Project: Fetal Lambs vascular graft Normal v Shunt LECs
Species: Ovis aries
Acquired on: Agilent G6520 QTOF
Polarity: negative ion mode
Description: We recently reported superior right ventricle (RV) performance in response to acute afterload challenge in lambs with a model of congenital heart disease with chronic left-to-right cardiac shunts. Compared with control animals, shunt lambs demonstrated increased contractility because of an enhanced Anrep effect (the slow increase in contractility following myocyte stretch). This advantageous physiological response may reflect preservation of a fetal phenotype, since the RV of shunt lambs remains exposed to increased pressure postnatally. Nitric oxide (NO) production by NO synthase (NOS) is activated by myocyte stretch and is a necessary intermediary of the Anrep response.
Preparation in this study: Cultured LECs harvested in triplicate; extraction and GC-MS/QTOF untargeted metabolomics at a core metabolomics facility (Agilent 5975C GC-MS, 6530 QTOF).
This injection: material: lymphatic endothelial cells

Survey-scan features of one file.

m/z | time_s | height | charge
233.923 | 1869 | 7.9e2 | -
342.960 | 1870 | 8.9e2 | -
196.877 | 1871 | 1.4e3 | -
434.883 | 1871 | 9.8e2 | -
192.882 | 1872 | 1.4e3 | -
256.899 | 1872 | 1.3e3 | -
445.192 | 1872 | 1.1e3 | -
438.861 | 1872 | 1.1e3 | -
173.959 | 1873 | 9.1e2 | -
446.887 | 1873 | 8.4e2 | -
323.007 | 1874 | 8.7e2 | -
994.033 | 1876 | 1.2e3 | -
285.101 | 1876 | 8.1e2 | -
305.215 | 1877 | 1.3e3 | -
241.218 | 1877 | 1.1e3 | -
252.903 | 1877 | 9.9e2 | -
174.955 | 1877 | 9.8e2 | -
172.830 | 1877 | 9.2e2 | -
276.945 | 1878 | 1.4e3 | -
218.926 | 1878 | 1.1e3 | -
544.962 | 1878 | 9.7e2 | -
137.036 | 1878 | 8.6e2 | -
396.223 | 1879 | 9.0e2 | -
277.211 | 1879 | 7.9e2 | -
177.039 | 1880 | 9.9e2 | -
323.011 | 1880 | 8.5e2 | -
319.229 | 1881 | 1.4e3 | -
339.200 | 1881 | 1.2e3 | -
293.184 | 1882 | 1.2e3 | -
209.004 | 1882 | 8.1e2 | -
402.982 | 1882 | 7.9e2 | -
194.885 | 1883 | 1.7e3 | -
440.858 | 1883 | 9.7e2 | -
187.007 | 1883 | 9.3e2 | -
202.030 | 1883 | 8.7e2 | -
249.973 | 1883 | 8.7e2 | -
277.208 | 1884 | 8.8e2 | -
350.843 | 1884 | 8.0e2 | -
252.900 | 1885 | 1.6e3 | -
445.191 | 1885 | 1.2e3 | -
